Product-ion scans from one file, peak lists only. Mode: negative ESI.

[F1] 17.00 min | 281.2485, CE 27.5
281.2185 | 27
281.2484 | 999

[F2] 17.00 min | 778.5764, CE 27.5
61.9883 | 900
78.9590 | 199
255.2327 | 175
331.2641 | 999

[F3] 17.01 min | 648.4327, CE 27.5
61.9883 | 999
78.9588 | 78
255.2325 | 131
283.2630 | 84

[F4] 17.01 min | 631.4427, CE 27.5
61.9883 | 999
98.3362 | 743

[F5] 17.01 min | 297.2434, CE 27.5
139.0012 | 75
251.2376 | 196
297.2434 | 999

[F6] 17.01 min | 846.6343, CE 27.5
61.9883 | 999
78.9591 | 31
87.0087 | 23
146.9660 | 25
281.2487 | 21
283.2651 | 21

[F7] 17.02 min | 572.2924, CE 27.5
61.9883 | 999
68.8077 | 48
146.9659 | 264

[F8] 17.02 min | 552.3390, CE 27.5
61.9883 | 999
78.9589 | 158
140.0119 | 129
283.2433 | 196
327.2330 | 166

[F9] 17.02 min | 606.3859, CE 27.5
61.9883 | 999
115.0400 | 95
143.0713 | 38
255.2317 | 52
283.2628 | 51

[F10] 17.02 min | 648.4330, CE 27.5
61.9883 | 999
78.9589 | 65
98.3350 | 57
255.2326 | 87

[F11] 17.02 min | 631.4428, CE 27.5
61.9882 | 999
78.9589 | 971

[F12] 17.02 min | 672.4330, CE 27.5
61.9883 | 999
68.7532 | 72
78.9590 | 346
96.9696 | 90
98.3354 | 52

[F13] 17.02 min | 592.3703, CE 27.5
61.9883 | 999
68.7650 | 104
68.8583 | 80
98.3349 | 77

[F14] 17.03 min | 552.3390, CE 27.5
61.9883 | 999
78.9590 | 78
140.0121 | 72
242.0429 | 38
283.2430 | 86
327.2328 | 74

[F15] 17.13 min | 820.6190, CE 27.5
61.9883 | 999
72.9930 | 26
75.0087 | 24
78.9590 | 40
255.2330 | 28

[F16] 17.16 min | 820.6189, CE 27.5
61.9883 | 999
72.9931 | 25
78.9590 | 40
255.2332 | 29

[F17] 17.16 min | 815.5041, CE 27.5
61.9883 | 999
78.9590 | 73

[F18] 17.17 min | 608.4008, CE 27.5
61.9883 | 999
98.3352 | 182

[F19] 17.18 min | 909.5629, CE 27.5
98.3339 | 34
121.9438 | 37
146.9660 | 999

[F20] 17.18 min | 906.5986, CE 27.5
98.3325 | 82
146.9660 | 999

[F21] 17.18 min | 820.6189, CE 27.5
61.9883 | 999
78.9589 | 35

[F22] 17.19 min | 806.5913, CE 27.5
61.9883 | 999
78.9590 | 33
87.0086 | 45
146.9655 | 30
255.2328 | 141
283.2639 | 47

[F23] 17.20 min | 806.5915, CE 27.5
61.9883 | 999
78.9591 | 30
87.0087 | 64
129.9757 | 23
146.9659 | 31
255.2329 | 116
281.2486 | 120
283.2643 | 39

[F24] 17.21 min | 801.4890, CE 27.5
61.9883 | 999
78.9590 | 135
146.9656 | 68
152.9958 | 68

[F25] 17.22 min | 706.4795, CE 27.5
61.9884 | 439
78.9590 | 999
111.0814 | 366
122.9855 | 420
152.9959 | 461
215.0920 | 275
255.2323 | 286
283.2643 | 772

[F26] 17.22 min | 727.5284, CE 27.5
61.9883 | 999
78.9591 | 452
281.2489 | 722
283.2645 | 344

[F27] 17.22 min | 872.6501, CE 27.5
61.9883 | 999
78.9590 | 28

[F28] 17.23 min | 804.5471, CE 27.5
61.9883 | 999
78.9590 | 98
255.2330 | 85
281.2483 | 93
283.2639 | 86

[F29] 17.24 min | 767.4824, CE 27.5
61.9883 | 999
78.9590 | 51
283.2633 | 34

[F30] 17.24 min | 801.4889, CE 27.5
61.9883 | 999
78.9589 | 113

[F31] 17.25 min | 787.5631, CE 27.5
61.9883 | 999
78.9590 | 848
96.9696 | 209
255.2325 | 151
281.2484 | 349
282.2514 | 177
283.2645 | 251
284.2673 | 147

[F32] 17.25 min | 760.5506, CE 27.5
61.9883 | 999
78.9590 | 375
255.2328 | 970
283.2644 | 554

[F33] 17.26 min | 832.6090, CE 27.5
61.9883 | 999
78.9589 | 123
87.0087 | 155
112.9856 | 87
129.9758 | 164
255.2329 | 104
281.2485 | 691
283.2639 | 259

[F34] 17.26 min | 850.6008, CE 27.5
61.9883 | 999

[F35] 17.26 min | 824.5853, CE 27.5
61.9883 | 999
146.9659 | 68

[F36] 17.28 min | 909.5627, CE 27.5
98.3341 | 35
121.9440 | 35
146.9660 | 999

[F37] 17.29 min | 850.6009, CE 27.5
61.9883 | 999

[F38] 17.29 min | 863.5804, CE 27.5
61.9883 | 999
75.0088 | 136
146.9660 | 94

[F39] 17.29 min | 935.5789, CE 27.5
98.3352 | 21
146.9660 | 999

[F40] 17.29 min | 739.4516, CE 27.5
61.9883 | 999
78.9591 | 21

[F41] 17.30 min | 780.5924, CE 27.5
61.9883 | 999
78.9590 | 97
255.2330 | 62
331.2639 | 170

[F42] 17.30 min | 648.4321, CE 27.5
61.9883 | 999
78.9589 | 54
157.0869 | 56
255.2336 | 52

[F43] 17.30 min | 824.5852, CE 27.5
61.9883 | 999
146.9660 | 64

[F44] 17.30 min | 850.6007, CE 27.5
61.9883 | 999

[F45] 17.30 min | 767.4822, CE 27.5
61.9883 | 999
78.9589 | 76
283.2642 | 38

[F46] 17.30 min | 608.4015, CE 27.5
61.9883 | 999
78.9590 | 57
98.3346 | 57

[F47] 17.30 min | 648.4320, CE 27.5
61.9883 | 999
78.9590 | 70
98.3349 | 54
157.0870 | 62

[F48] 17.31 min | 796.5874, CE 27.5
61.9883 | 999
78.9590 | 261
146.9657 | 97
255.2333 | 126
283.2641 | 302
333.2795 | 326

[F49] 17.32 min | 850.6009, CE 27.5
61.9883 | 999

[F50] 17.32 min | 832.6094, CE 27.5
61.9883 | 999
78.9590 | 92
87.0088 | 85
129.9759 | 133
281.2484 | 617
283.2643 | 241

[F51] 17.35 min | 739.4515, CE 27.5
61.9883 | 999
78.9591 | 22

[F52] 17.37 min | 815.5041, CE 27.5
61.9883 | 999
78.9591 | 72

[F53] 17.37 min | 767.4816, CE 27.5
61.9883 | 999
78.9590 | 64
255.2333 | 61
283.2639 | 43
303.2329 | 35

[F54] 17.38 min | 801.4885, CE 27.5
61.9883 | 999
78.9589 | 103
98.3351 | 73

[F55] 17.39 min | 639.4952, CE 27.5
61.9883 | 999
98.3347 | 30

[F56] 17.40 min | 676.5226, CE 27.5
61.9883 | 999
78.9591 | 101
146.9662 | 140
152.9960 | 114
255.2327 | 72
283.2643 | 158
284.2680 | 84

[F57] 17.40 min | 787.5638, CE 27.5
61.9883 | 999
78.9590 | 776
96.9696 | 161
281.2482 | 366
282.2520 | 244
283.2635 | 265
284.2673 | 204

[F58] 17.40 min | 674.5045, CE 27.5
61.9883 | 999
89.0243 | 92
100.0405 | 84
211.1333 | 52

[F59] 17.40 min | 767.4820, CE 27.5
61.9883 | 999
78.9589 | 56
255.2328 | 94
283.2633 | 37

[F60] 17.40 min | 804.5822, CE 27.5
61.9883 | 999
78.9590 | 80
115.9207 | 597
158.9755 | 243
255.2331 | 87
281.2492 | 91

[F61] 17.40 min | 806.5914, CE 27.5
61.9883 | 999
87.0088 | 48
146.9656 | 21
255.2329 | 47
281.2487 | 74
283.2645 | 29

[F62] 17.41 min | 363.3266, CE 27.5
363.3267 | 999

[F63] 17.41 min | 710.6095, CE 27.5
61.9883 | 999
63.9926 | 73

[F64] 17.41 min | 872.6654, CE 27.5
61.9883 | 999

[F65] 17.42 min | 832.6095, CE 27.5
61.9883 | 999
78.9591 | 140
129.9756 | 176
255.2323 | 90
281.2484 | 779
283.2641 | 338

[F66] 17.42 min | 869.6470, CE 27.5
61.9883 | 999
146.9658 | 47

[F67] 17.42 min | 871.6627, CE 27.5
61.9883 | 999

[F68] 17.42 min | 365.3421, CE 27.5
61.9882 | 43
98.3356 | 37
146.9660 | 56
365.3419 | 999

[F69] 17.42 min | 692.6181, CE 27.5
61.9883 | 999
78.9590 | 32
125.0973 | 33
283.2647 | 37

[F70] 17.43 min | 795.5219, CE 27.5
61.9883 | 999
78.9590 | 64
168.0429 | 22

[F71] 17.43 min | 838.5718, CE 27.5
61.9883 | 999
72.9929 | 28
78.9591 | 28

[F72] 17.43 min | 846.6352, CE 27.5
61.9883 | 999
78.9589 | 54
112.9857 | 61
146.9661 | 106
281.2487 | 68
283.2643 | 44

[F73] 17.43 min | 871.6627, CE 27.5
61.9883 | 999

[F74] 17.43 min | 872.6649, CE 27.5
61.9883 | 999

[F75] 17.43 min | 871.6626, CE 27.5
61.9883 | 999

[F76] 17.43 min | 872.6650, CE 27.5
61.9883 | 999

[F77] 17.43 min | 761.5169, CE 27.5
61.9883 | 999
78.9590 | 26
146.9658 | 30
255.2340 | 23
283.2656 | 20

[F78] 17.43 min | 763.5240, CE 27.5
61.9883 | 999
63.9925 | 46
78.9590 | 33
98.3342 | 24

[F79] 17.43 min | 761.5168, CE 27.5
61.9883 | 999
78.9591 | 29
146.9661 | 38
255.2327 | 31

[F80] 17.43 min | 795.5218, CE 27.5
61.9883 | 999
78.9590 | 41

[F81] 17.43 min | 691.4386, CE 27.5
61.9883 | 999
78.9589 | 20
98.3342 | 20

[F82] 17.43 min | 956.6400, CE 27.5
98.3344 | 56
146.9660 | 999

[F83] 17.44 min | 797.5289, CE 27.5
61.9883 | 999
63.9926 | 43
78.9590 | 30
283.2646 | 32

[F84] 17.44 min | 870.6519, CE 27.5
61.9883 | 999

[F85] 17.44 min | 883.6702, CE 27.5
61.9883 | 837
72.9930 | 999
146.9659 | 419

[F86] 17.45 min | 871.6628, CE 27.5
61.9883 | 999

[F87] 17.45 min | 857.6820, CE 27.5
61.9883 | 999
115.9206 | 73
146.9660 | 329

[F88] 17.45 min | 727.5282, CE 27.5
61.9883 | 999
78.9590 | 149
146.9659 | 84
152.9958 | 96
255.2327 | 82
281.2484 | 337
283.2641 | 233

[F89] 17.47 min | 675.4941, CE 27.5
61.9883 | 999
78.9589 | 317
152.9960 | 432
255.2331 | 387
283.2641 | 720

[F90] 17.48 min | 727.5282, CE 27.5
61.9883 | 999
78.9590 | 76
152.9956 | 46
281.2488 | 125
283.2639 | 107

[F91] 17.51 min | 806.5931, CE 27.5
61.9883 | 999
78.9589 | 69
87.0088 | 101
129.9758 | 79
255.2328 | 337
283.2641 | 141

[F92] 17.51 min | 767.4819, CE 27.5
61.9883 | 999
78.9590 | 46
98.3347 | 54
255.2328 | 100

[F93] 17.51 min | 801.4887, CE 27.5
61.9883 | 999
78.9590 | 64
98.3364 | 72

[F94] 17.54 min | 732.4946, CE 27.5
61.9882 | 627
78.9591 | 999
152.9957 | 461
255.2330 | 386

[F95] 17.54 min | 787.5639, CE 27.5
61.9883 | 999
78.9590 | 588
281.2486 | 280
282.2515 | 245
283.2638 | 218

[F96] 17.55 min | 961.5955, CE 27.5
98.3351 | 103
146.9660 | 999

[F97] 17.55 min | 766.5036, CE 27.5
61.9883 | 999
78.9590 | 209
283.2638 | 170
303.2328 | 382

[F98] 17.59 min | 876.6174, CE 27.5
61.9883 | 999
88.9881 | 29
146.9660 | 28

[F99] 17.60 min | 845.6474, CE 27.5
61.9883 | 999

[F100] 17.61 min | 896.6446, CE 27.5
98.3368 | 95
112.9857 | 999
146.9660 | 73
